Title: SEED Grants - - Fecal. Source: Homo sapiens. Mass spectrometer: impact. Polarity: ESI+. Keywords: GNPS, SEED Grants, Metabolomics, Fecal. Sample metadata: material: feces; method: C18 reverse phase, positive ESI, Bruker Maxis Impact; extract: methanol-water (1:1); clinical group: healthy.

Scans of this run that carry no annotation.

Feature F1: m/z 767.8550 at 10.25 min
226.9540:18, 362.9328:3, 744.8568:86, 745.1915:100, 745.5258:68
745.8589:35, 746.1940:16, 746.5267:3, 764.2065:4, 764.5407:3

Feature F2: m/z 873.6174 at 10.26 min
447.2982:1, 505.3413:1, 563.3864:1, 621.4265:1, 679.4656:1
873.6165:100

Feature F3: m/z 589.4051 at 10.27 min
117.0912:3, 389.2582:8, 409.2748:6, 438.2918:3, 447.3019:7
467.3203:3, 496.3396:3, 505.3396:8, 563.3804:5, 587.5577:7
589.4036:100

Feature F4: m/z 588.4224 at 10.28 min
117.0916:55, 216.9251:37, 313.2055:46, 331.2122:38, 380.2518:39
389.2556:95, 409.2722:49, 438.2956:54, 447.2983:100, 505.3422:86
563.3821:58, 586.5786:38

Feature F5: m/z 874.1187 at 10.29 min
447.2987:1, 505.3405:1, 563.3835:1, 621.4280:1, 679.4700:1
737.5112:1, 872.6079:4, 874.1187:100

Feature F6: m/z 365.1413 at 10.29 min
90.9779:100, 158.9660:100, 184.8899:7, 226.9558:22, 365.1419:61

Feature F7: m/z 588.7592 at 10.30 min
117.0925:31, 175.1364:37, 380.2493:39, 389.2554:100, 438.2939:49
447.3041:83, 467.3171:33, 496.3394:35, 505.3438:78, 563.3825:45

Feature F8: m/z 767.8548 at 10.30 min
226.9550:15, 744.8582:91, 745.1906:100, 745.5263:73, 745.8602:38
746.1899:17, 746.5321:7, 764.2029:7, 764.5434:6, 765.2065:4

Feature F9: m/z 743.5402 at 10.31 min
117.0924:38, 186.1257:36, 226.9574:41, 380.2507:55, 389.2551:56
409.2755:74, 438.2918:83, 438.7913:37, 447.2988:55, 467.3168:100
467.8203:39, 496.3383:72, 496.8409:33, 505.3401:42, 525.3580:65
554.3825:89, 554.8804:39, 563.3830:44, 583.4008:44, 621.4307:37
679.4659:66, 737.5131:49

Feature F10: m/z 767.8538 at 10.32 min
226.9543:15, 744.8577:82, 745.1914:100, 745.5258:68, 745.8600:35
746.1957:16, 746.5234:4, 764.2041:7, 764.5399:7, 764.8706:5

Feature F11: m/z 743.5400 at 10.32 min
186.1282:38, 226.9550:71, 265.9677:40, 351.2290:39, 380.2509:50
389.2578:46, 409.2735:78, 409.7741:41, 438.2959:100, 438.7971:46
447.2986:51, 467.3153:87, 496.3358:76, 496.8368:46, 505.3476:37
525.3599:49, 525.8571:50, 554.3838:62, 563.3846:38, 621.4286:46
679.4691:43, 737.5171:53

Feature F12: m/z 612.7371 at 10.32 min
90.9783:3, 158.9656:5, 216.9265:10, 226.9562:4, 589.7371:4
590.0771:100, 590.3123:4, 590.4095:73, 590.7458:60, 591.0789:17
591.4122:6, 609.4219:53, 609.7583:67, 610.0920:47, 610.4296:19
610.7628:5

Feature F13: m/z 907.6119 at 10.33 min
226.9551:10, 362.9318:6, 430.9189:3, 873.1093:3, 873.6167:95
874.1174:100, 874.6199:53, 875.1248:23, 875.6245:6, 903.6406:5
904.1408:4

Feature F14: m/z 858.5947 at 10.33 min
90.9775:2, 117.0942:2, 137.1078:2, 157.1059:2, 158.9661:5
175.1340:3, 215.1491:2, 226.9522:8, 352.9023:3, 379.9232:3
389.2547:3, 447.2995:3, 447.9146:2, 505.3423:4, 506.3448:2
621.4200:3, 679.4780:2, 737.5099:2, 745.1945:4, 745.5190:3
795.5521:3, 858.5953:100

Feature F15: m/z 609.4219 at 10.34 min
90.9776:2, 129.9889:3, 135.0027:2, 158.9664:5, 197.9760:1
200.9550:2, 216.9268:2, 218.9256:1, 226.9568:4, 252.8796:2
265.9660:3, 268.9703:1, 283.2665:2, 307.3160:2, 563.3987:1
590.0762:24, 590.4108:20, 590.7431:12, 591.0812:2, 606.4578:1
607.5323:7, 609.4229:100

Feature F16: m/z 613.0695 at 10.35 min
216.9236:5, 226.9530:5, 590.0760:38, 590.4107:39, 590.7438:26
591.0793:6, 609.4271:27, 609.7570:100, 610.0919:81, 610.4286:30
610.7585:12, 611.0931:5

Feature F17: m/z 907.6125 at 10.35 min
226.9544:21, 362.9320:8, 430.9196:9, 498.9081:4, 873.6178:96
874.1172:100, 874.6216:53, 875.1223:21, 875.6276:8, 903.6428:25
904.1430:18, 904.6494:6

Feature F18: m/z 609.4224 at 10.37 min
90.9804:1, 129.9888:2, 158.9663:1, 200.9587:1, 226.9534:1
265.9653:1, 313.2045:1, 447.2983:1, 505.3376:1, 590.0760:4
590.4080:4, 590.7398:1, 607.5381:2, 609.4227:100

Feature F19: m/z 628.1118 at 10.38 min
80.9485:6, 90.9772:8, 129.9913:5, 158.9653:33, 216.9261:34
218.9232:13, 226.9540:62, 227.9595:5, 337.1097:4, 352.9050:7
354.9029:3, 608.7481:7, 609.0950:5, 609.4274:18, 609.7611:16
610.0888:7, 610.4252:4, 625.4337:7, 625.9551:5, 628.1102:100

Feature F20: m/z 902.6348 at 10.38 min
90.9813:1, 158.9668:1, 226.9542:9, 354.8905:1, 362.9334:3
430.9248:3, 456.8470:1, 498.9109:1, 744.8505:1, 745.5261:2
873.5384:2, 873.6198:13, 874.1177:8, 874.6250:3, 902.6381:100

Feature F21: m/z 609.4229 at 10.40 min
129.9902:1, 226.9547:1, 447.2982:1, 590.0756:1, 590.4084:1
607.5359:1, 609.4226:100

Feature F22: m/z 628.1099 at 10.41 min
80.9510:4, 90.9782:13, 158.9666:15, 216.9264:26, 217.0832:3
218.9221:14, 226.9545:47, 420.8846:3, 444.4683:4, 608.7484:10
609.0777:4, 609.4236:64, 609.6854:4, 609.7538:46, 610.0911:19
610.4261:13, 624.9434:5, 625.0471:6, 625.4412:11, 625.9492:4
626.4614:3, 628.1088:100

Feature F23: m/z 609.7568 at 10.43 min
447.2998:1, 609.7568:100

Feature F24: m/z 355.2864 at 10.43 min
80.9476:5, 82.9475:7, 90.9780:17, 158.9659:12, 226.9579:9
355.2878:100

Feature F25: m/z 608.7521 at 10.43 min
129.9891:3, 226.9552:4, 265.9674:4, 313.2048:2, 331.2157:2
380.2546:3, 389.2572:5, 409.2692:3, 438.2976:2, 447.2993:4
467.3135:3, 467.8146:2, 496.3333:2, 505.3409:4, 525.3658:3
563.3828:5, 608.7518:100

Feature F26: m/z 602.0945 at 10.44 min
90.9773:14, 117.0933:14, 158.9657:28, 175.1346:17, 226.9554:33
380.2522:32, 380.7518:21, 389.2545:36, 409.2743:42, 409.7726:16
438.2964:38, 438.7972:19, 447.2987:55, 467.3180:29, 467.8169:13
496.3375:18, 505.3459:21, 506.3453:14, 599.4047:100, 599.7427:96
600.0704:49, 600.4081:22

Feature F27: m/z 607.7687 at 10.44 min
129.9872:43, 157.1078:44, 158.9662:51, 226.9527:76, 265.9664:94
351.2310:49, 380.2527:66, 389.2586:92, 409.2728:60, 438.2930:60
447.2986:100, 496.8413:44, 505.3425:74, 563.3878:75, 605.4477:46

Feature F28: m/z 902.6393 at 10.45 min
175.1352:1, 226.9558:2, 362.9330:1, 447.2959:1, 505.3436:1
563.3855:1, 621.4241:1, 679.4736:1, 737.5146:1, 902.6387:100

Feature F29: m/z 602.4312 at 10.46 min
117.0930:18, 157.1083:15, 226.9565:17, 313.2055:19, 342.2266:15
351.2273:17, 371.2456:17, 380.2520:36, 380.7564:17, 389.2566:34
409.2726:35, 409.7782:22, 438.2949:46, 438.7936:18, 447.2985:38
467.3173:26, 467.8172:17, 505.3419:23, 599.4075:100, 599.7404:73
600.0754:44, 600.4045:15

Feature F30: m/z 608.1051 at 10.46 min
129.9893:58, 226.9531:51, 265.9674:67, 313.2039:38, 331.2162:44
380.2524:59, 389.2589:96, 409.2754:69, 438.2920:55, 447.2989:100
505.3389:89, 525.3607:43, 563.3832:73

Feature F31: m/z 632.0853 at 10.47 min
90.9784:4, 158.9664:11, 226.9544:27, 608.7469:4, 609.0858:5
609.4225:94, 609.7571:100, 610.0920:49, 610.4238:23, 610.7579:6
628.4464:6, 628.7761:12, 629.1083:10, 629.4549:3

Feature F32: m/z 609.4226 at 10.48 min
608.7501:5, 609.0833:4, 609.4224:95, 609.6064:1, 609.7568:100

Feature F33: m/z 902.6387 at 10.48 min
226.9537:1, 505.3397:1, 563.3826:1, 679.4695:1, 737.5135:1
902.6386:100

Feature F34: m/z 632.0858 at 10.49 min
90.9774:3, 158.9663:13, 226.9545:29, 608.7557:3, 609.0847:4
609.4222:100, 609.7563:93, 610.0914:58, 610.4274:20, 610.7569:7
628.4466:7, 628.7782:12, 629.1099:9, 629.4431:4

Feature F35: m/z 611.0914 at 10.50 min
608.7493:4, 609.0848:4, 609.4222:100

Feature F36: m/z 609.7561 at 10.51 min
447.2989:1, 609.7562:100

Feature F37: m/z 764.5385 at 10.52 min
158.9667:3, 216.9272:6, 226.9543:15, 744.7662:3, 744.8575:96
745.1899:100, 745.5266:63, 745.8619:26, 746.1954:12, 764.5380:81

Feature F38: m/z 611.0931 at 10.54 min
609.4217:100

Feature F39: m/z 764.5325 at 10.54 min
158.9657:4, 216.9236:7, 218.9226:4, 226.9555:15, 744.8558:93
745.1909:100, 745.4322:4, 745.5267:71, 745.8586:30, 746.1944:13
764.5384:97

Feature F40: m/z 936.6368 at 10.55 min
226.9525:7, 265.9674:3, 902.6378:100, 903.1389:92, 903.6400:57
904.1422:26, 904.6415:8

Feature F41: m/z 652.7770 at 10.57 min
90.9765:12, 129.9896:7, 158.9670:26, 174.9381:7, 216.9238:7
226.9553:39, 243.9436:13, 255.9358:7, 337.1089:47, 338.1109:11
403.2318:8, 609.4181:39, 609.7531:62, 610.0959:21, 610.4137:13
628.1029:17, 628.4339:19, 628.7690:61, 629.1022:59, 629.4462:17
650.4702:7, 652.7773:100

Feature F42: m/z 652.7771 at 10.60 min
90.9785:5, 135.0061:4, 158.9659:17, 216.9295:4, 226.9537:29
242.9297:6, 243.9459:12, 265.9618:6, 337.1102:43, 338.1131:6
345.1903:4, 609.4210:22, 609.7549:24, 610.0934:9, 628.1005:22
628.4350:20, 628.7683:100, 629.1008:79, 629.4399:42, 629.7761:14
630.1078:6, 652.7776:86

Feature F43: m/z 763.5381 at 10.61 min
158.9675:6, 216.9240:19, 218.9240:4, 226.9538:33, 265.9646:3
352.8982:10, 362.9282:3, 420.8887:6, 430.9189:4, 438.2951:4
467.8120:3, 496.3394:3, 727.5242:3, 744.8562:96, 745.0639:3
745.1904:100, 745.5255:68, 745.8601:26, 746.1866:6, 760.8582:3
763.5327:64

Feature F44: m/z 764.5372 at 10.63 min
158.9651:2, 216.9245:3, 218.9227:2, 226.9534:8, 409.2768:1
438.2964:1, 467.3181:1, 744.8549:28, 745.1893:30, 745.4406:1
745.5234:16, 745.8574:9, 746.1929:4, 746.5326:1, 764.5366:100

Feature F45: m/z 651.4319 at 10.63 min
107.9687:3, 158.9629:3, 216.9236:4, 226.9538:15, 243.9451:4
337.1074:18, 338.1094:3, 345.1942:4, 628.0949:14, 628.4315:14
628.7699:83, 629.1061:100, 629.4400:52, 629.7701:17, 630.1064:7

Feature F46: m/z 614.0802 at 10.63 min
90.9776:13, 158.9671:14, 216.9257:27, 218.9226:12, 226.9523:26
305.2992:6, 307.3087:10, 505.3375:5, 610.0897:10, 610.3539:6
610.4259:66, 610.7584:100, 610.9119:5, 611.0934:48, 611.4290:12
612.4815:6, 614.0849:65

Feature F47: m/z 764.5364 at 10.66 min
90.9790:1, 158.9673:1, 216.9259:3, 218.9201:2, 226.9544:7
352.9028:1, 354.8968:1, 409.2709:1, 409.7717:1, 438.2906:1
447.3013:1, 467.3119:1, 496.3384:1, 525.3597:1, 554.3803:1
744.8542:19, 745.1891:21, 745.5235:11, 745.8602:5, 746.1838:2
762.5436:1, 764.5377:100

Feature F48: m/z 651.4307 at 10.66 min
158.9663:4, 226.9542:6, 337.1097:8, 628.1005:9, 628.4323:11
628.7689:85, 629.1031:100, 629.4377:54, 629.7744:20, 630.1030:8

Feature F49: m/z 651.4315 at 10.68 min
158.9660:3, 226.9539:5, 337.1096:6, 628.0994:5, 628.4313:7
628.7689:82, 629.1032:100, 629.4382:55, 629.7734:22, 630.1070:7

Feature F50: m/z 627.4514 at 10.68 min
90.9771:20, 117.0918:18, 158.9666:55, 216.9261:67, 226.9540:100
331.2122:28, 380.2537:20, 389.2532:45, 409.2747:40, 438.2906:29
447.2957:63, 467.3152:36, 496.3367:22, 505.3410:61, 563.3835:38
621.4260:54, 622.4317:26, 624.0424:27

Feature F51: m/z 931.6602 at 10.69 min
158.9640:1, 216.9256:1, 226.9540:2, 505.3448:1, 563.3905:1
621.4292:1, 680.4633:1, 737.5110:1, 902.6278:1, 931.6588:100

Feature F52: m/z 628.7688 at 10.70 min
628.0983:5, 628.4324:6, 628.5608:1, 628.7684:95, 628.9169:1
628.9573:1, 629.1030:100

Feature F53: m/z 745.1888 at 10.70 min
117.0934:1, 129.9882:1, 158.9659:1, 186.1274:1, 216.9228:1
226.9550:3, 265.9651:3, 380.2523:1, 389.2559:1, 438.2975:1
467.3102:1, 496.3371:1, 628.7670:1, 629.1025:1, 741.5123:1
742.0120:1, 742.5173:1, 745.1891:100

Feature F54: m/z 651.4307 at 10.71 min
337.1091:5, 628.0980:5, 628.4340:5, 628.7686:88, 629.1037:100
629.4374:60, 629.7729:24, 630.1075:8

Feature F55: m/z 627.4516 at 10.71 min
158.9654:47, 216.9240:80, 226.9535:100, 313.2025:37, 331.2153:28
380.2523:43, 389.2546:81, 409.2729:56, 409.7766:27, 438.2932:52
447.2966:80, 467.3154:40, 505.3422:79, 506.3419:26, 525.3610:27
563.3839:65, 621.4280:86, 624.0394:30

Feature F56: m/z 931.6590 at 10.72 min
158.9666:1, 175.1326:1, 226.9549:2, 265.9640:1, 447.3040:1
505.3351:1, 563.3821:1, 621.4250:1, 679.4629:1, 737.5157:1
931.6585:100

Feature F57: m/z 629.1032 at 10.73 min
628.0975:3, 628.4302:3, 628.7682:91, 628.9525:1, 629.1028:100
629.4370:62

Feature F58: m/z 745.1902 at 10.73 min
90.9782:1, 157.1068:1, 158.9668:2, 216.9274:1, 226.9537:6
265.9632:3, 409.2717:1, 438.2907:1, 467.3123:1, 467.8174:1
496.3449:1, 525.8555:1, 612.4257:1, 628.7706:2, 629.1009:1
709.3931:1, 742.0308:1, 742.5134:1, 743.0346:1, 743.5590:1
743.6019:1, 745.1894:100

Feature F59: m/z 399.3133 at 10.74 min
129.9901:16, 158.9662:3, 197.9772:3, 396.4582:9, 397.2854:3
397.4682:4, 399.3139:100

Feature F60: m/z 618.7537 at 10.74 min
117.0933:17, 175.1362:12, 331.2126:13, 351.2307:18, 380.2520:28
389.2568:32, 409.2717:46, 409.7729:12, 438.2908:31, 438.7911:15
447.2996:36, 467.3159:32, 467.8135:14, 477.9956:14, 496.3378:25
496.8391:15, 505.3405:19, 525.3576:13, 540.0129:27, 554.3853:12
558.0212:16, 618.7535:100

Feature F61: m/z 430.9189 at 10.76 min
90.9779:78, 158.9664:100, 159.9703:6, 226.9541:67, 429.3250:20

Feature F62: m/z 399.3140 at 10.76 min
90.9768:4, 129.9897:14, 396.4582:13, 397.3356:5, 397.4678:8
399.3139:100

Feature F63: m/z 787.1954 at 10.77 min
158.9648:6, 226.9551:11, 744.8551:7, 745.1884:3, 763.5231:3
763.8566:4, 764.2031:82, 764.5375:100, 764.8704:67, 765.2077:38
765.5400:17, 765.8763:6
